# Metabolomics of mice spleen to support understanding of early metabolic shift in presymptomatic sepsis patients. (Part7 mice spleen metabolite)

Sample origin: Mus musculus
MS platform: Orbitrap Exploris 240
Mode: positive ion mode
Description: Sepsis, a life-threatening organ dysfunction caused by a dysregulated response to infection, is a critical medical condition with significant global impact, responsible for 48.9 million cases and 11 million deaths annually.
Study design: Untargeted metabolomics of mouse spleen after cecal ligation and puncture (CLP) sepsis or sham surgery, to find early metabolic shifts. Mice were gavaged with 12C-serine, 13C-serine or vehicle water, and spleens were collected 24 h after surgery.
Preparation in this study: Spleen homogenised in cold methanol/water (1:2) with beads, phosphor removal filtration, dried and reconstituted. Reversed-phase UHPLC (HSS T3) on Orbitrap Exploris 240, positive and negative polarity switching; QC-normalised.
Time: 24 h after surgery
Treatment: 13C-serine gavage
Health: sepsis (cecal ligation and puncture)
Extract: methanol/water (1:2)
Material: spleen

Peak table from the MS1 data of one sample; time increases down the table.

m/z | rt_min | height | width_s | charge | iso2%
697.327 | 5.57 | 1.9e6 | 3 | 1 | -
349.167 | 5.57 | 1.9e6 | 3 | 2 | -
131.049 | 5.57 | 1.6e6 | 3 | - | -
566.654 | 5.57 | 1.1e6 | 3 | 3 | -
699.362 | 5.57 | 1.0e6 | 3 | - | -
385.085 | 5.57 | 9.5e5 | 3 | - | -
373.208 | 5.57 | 9.0e5 | 3 | - | -
812.354 | 5.57 | 7.5e5 | 3 | - | -
103.054 | 5.57 | 7.5e5 | 3 | - | -
485.308 | 5.57 | 5.7e5 | 3 | - | -
604.331 | 5.57 | 5.6e5 | 3 | 3 | -
405.228 | 5.57 | 3.9e5 | 3 | - | -
107.049 | 5.57 | 3.1e5 | 3 | - | -
304.187 | 5.57 | 3.0e5 | 3 | - | -
167.083 | 5.57 | 2.8e5 | 3 | - | -
436.256 | 5.58 | 2.4e6 | 3 | - | -
969.808 | 5.58 | 2.4e6 | 3 | - | -
968.805 | 5.58 | 1.8e6 | 3 | - | -
373.256 | 5.58 | 1.3e6 | 3 | - | -
150.058 | 5.58 | 1.3e6 | 3 | - | -
271.109 | 5.58 | 1.0e6 | 3 | - | -
247.111 | 5.58 | 9.8e5 | 18 | 1 | -
390.214 | 5.58 | 9.2e5 | 3 | - | -
780.042 | 5.58 | 6.9e5 | 3 | - | -
361.208 | 5.58 | 5.2e5 | 3 | - | -
974.803 | 5.58 | 3.2e5 | 3 | - | -
974.550 | 5.58 | 2.8e5 | 3 | - | -
545.810 | 5.59 | 2.9e6 | 3 | 2 | -
424.230 | 5.59 | 1.6e6 | 3 | 2 | -
646.540 | 5.59 | 1.1e6 | 3 | - | -
364.209 | 5.59 | 1.0e6 | 3 | 3 | -
646.373 | 5.59 | 1.0e6 | 3 | 3 | -
452.740 | 5.59 | 8.3e5 | 3 | 2 | -
786.230 | 5.59 | 7.0e5 | 3 | - | -
473.308 | 5.59 | 7.0e5 | 3 | - | -
778.249 | 5.59 | 6.9e5 | 3 | - | -
778.450 | 5.59 | 6.4e5 | 3 | - | -
779.842 | 5.59 | 5.5e5 | 3 | - | -
646.874 | 5.59 | 5.4e5 | 3 | - | -
393.250 | 5.59 | 5.1e5 | 3 | - | -
304.150 | 5.59 | 4.8e5 | 3 | - | -
646.207 | 5.59 | 4.8e5 | 3 | - | -
786.630 | 5.59 | 4.7e5 | 3 | - | -
778.650 | 5.59 | 4.5e5 | 3 | - | -
86.184 | 5.59 | 4.2e5 | 3 | - | -
780.244 | 5.59 | 4.2e5 | 3 | - | -
86.162 | 5.59 | 4.1e5 | 3 | - | -
786.430 | 5.59 | 4.1e5 | 3 | - | -
780.445 | 5.59 | 3.7e5 | 3 | - | -
86.206 | 5.59 | 3.5e5 | 3 | - | -
468.257 | 5.59 | 3.4e5 | 3 | - | -
787.029 | 5.59 | 3.3e5 | 3 | - | -
778.849 | 5.59 | 3.1e5 | 3 | - | -
972.560 | 5.59 | 3.1e5 | 3 | 2 | -
509.306 | 5.61 | 3.1e6 | 3 | 1 | -
213.160 | 5.61 | 1.4e6 | 3 | - | -
393.733 | 5.61 | 1.3e6 | 3 | 2 | -
310.174 | 5.61 | 8.5e5 | 3 | - | -
542.330 | 5.61 | 6.5e5 | 3 | - | -
786.831 | 5.61 | 4.9e5 | 3 | - | -
562.316 | 5.61 | 4.5e5 | 3 | - | -
545.307 | 5.61 | 4.3e5 | 3 | 3 | -
417.246 | 5.61 | 4.2e5 | 3 | - | -
602.387 | 5.61 | 4.2e5 | 3 | - | -
260.160 | 5.62 | 3.1e6 | 3 | 1 | -
801.452 | 5.62 | 1.7e6 | 3 | - | -
801.653 | 5.62 | 1.0e6 | 3 | - | -
282.142 | 5.62 | 7.0e5 | 3 | - | -
418.230 | 5.62 | 4.3e5 | 3 | - | -
804.055 | 5.62 | 3.9e5 | 3 | - | -
630.345 | 5.62 | 3.8e5 | 3 | 3 | -
242.150 | 5.62 | 3.7e5 | 3 | - | -
527.282 | 5.62 | 3.4e5 | 4 | - | -
421.764 | 5.62 | 3.1e5 | 3 | - | -
382.163 | 5.62 | 2.9e5 | 3 | - | -
801.252 | 5.63 | 1.9e6 | 3 | - | -
283.129 | 5.63 | 1.5e6 | 3 | - | -
801.051 | 5.63 | 1.4e6 | 4 | 1 | -
485.359 | 5.63 | 1.3e6 | 3 | - | -
318.166 | 5.63 | 9.9e5 | 3 | - | -
800.851 | 5.63 | 7.0e5 | 4 | - | -
801.854 | 5.63 | 6.4e5 | 3 | - | -
321.099 | 5.63 | 5.8e5 | 3 | - | -
225.121 | 5.63 | 5.2e5 | 3 | - | -
522.300 | 5.63 | 4.8e5 | 3 | - | -
522.627 | 5.63 | 4.3e5 | 3 | - | -
670.885 | 5.63 | 4.0e5 | 3 | 2 | -
803.855 | 5.63 | 3.1e5 | 3 | - | -
785.848 | 5.64 | 2.7e6 | 4 | - | -
786.048 | 5.64 | 1.6e6 | 3 | - | -
785.246 | 5.64 | 1.5e6 | 3 | 1 | -
384.686 | 5.64 | 1.2e6 | 3 | 2 | -
442.199 | 5.64 | 1.1e6 | 3 | 2 | -
290.171 | 5.64 | 1.0e6 | 3 | - | -
671.135 | 5.64 | 6.8e5 | 3 | 2 | -
316.212 | 5.64 | 6.6e5 | 3 | - | -
157.134 | 5.64 | 5.9e5 | 3 | - | -
654.874 | 5.64 | 5.7e5 | 3 | - | -
654.706 | 5.64 | 4.8e5 | 3 | 3 | -
796.230 | 5.64 | 3.7e5 | 3 | - | -
